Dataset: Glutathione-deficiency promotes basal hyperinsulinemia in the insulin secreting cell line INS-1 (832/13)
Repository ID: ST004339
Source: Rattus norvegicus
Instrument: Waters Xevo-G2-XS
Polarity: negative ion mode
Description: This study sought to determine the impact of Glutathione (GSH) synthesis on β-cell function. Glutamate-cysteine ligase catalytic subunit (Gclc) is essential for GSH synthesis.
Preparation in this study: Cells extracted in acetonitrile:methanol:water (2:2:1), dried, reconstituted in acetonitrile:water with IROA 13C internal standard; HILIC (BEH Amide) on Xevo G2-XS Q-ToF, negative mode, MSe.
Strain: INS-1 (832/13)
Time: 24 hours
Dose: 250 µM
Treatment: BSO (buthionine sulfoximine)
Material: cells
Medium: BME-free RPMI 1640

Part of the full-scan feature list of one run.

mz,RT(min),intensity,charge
442.018,7.86,6.6e4,1
156.077,7.86,1.5e4,1
662.056,7.86,1.3e4,2
1067.658,7.86,8.6e3,-
1067.409,7.86,7.1e3,2
948.921,7.86,6.5e3,-
179.123,7.86,5.1e3,-
948.693,7.86,4.9e3,3
662.307,7.86,1.8e4,-
662.809,7.86,6.4e3,-
948.808,7.86,5.1e3,-
302.372,7.87,7.3e4,1
128.034,7.87,6.6e4,-
445.940,7.87,6.5e4,-
444.941,7.87,6.1e4,-
196.062,7.87,5.4e4,-
320.388,7.87,4.6e4,-
446.942,7.87,4.0e4,-
443.940,7.87,3.0e4,-
240.333,7.87,2.1e4,-
216.052,7.87,1.9e4,-
853.916,7.87,1.3e4,2
172.060,7.87,1.2e4,-
404.063,7.87,1.1e4,-
649.116,7.87,9.1e3,-
665.074,7.87,5.5e3,-
683.124,7.87,5.2e3,-
198.039,7.87,5.0e3,-
1138.890,7.87,4.6e4,3
342.044,7.87,2.7e4,1
854.166,7.87,2.1e4,2
1073.003,7.87,1.7e4,2
380.027,7.87,1.2e4,1
362.019,7.87,1.1e4,1
683.330,7.87,5.7e3,-
663.113,7.87,5.0e3,-
714.998,7.88,6.2e3,3
327.051,7.88,2.2e4,-
568.009,7.88,5.9e3,2
757.683,7.89,4.7e4,3
568.259,7.89,7.1e3,2
593.519,7.89,3.1e4,-
593.271,7.89,2.4e4,2
594.021,7.89,1.1e4,-
1076.549,7.90,8.8e3,3
1198.550,7.90,7.7e3,2
1187.901,7.90,6.0e3,2
442.051,7.90,8.2e4,2
521.983,7.90,5.1e4,1
582.114,7.90,6.9e3,1
404.092,7.90,6.3e3,-
587.132,7.91,5.4e4,1
885.116,7.91,3.0e4,1
294.082,7.91,1.6e4,-
1032.966,7.91,6.8e3,2
422.088,7.91,6.1e4,-
494.970,7.91,7.1e3,-
255.232,7.91,5.6e3,-
465.980,7.92,2.4e4,-
387.046,7.92,2.1e4,1
855.187,7.92,2.0e4,1
1154.030,7.92,1.8e4,2
248.973,7.92,7.7e3,-
769.018,7.92,5.4e3,3
502.989,7.92,7.9e4,-
400.956,7.92,2.9e4,-
579.025,7.92,8.7e3,-
340.839,7.92,8.2e3,-
418.028,7.92,7.8e3,-
869.096,7.92,6.4e3,3
1131.237,7.92,5.8e3,-
383.927,7.92,4.9e3,-
256.903,7.93,7.7e4,-
158.924,7.93,5.5e4,-
811.701,7.93,4.2e4,3
300.848,7.93,1.2e4,-
566.961,7.93,8.6e3,1
1130.904,7.93,6.2e3,1
484.382,7.93,7.8e4,-
542.927,7.93,6.5e4,-
504.947,7.93,4.8e4,-
483.576,7.93,2.2e4,-
575.982,7.93,1.9e4,-
564.950,7.93,1.7e4,1
634.037,7.93,1.6e4,-
403.198,7.93,1.6e4,-
251.961,7.93,1.3e4,-
487.244,7.93,1.3e4,-
480.978,7.93,1.1e4,-
633.789,7.93,1.1e4,2
520.013,7.93,9.5e3,-
493.944,7.93,8.1e3,-
134.046,7.93,8.0e3,-
272.958,7.93,6.9e3,-
805.370,7.93,6.0e3,3
602.900,7.93,5.6e3,1
634.536,7.93,5.4e3,-
544.933,7.93,5.1e3,-
560.938,7.93,5.0e3,-
520.999,7.94,3.3e4,-
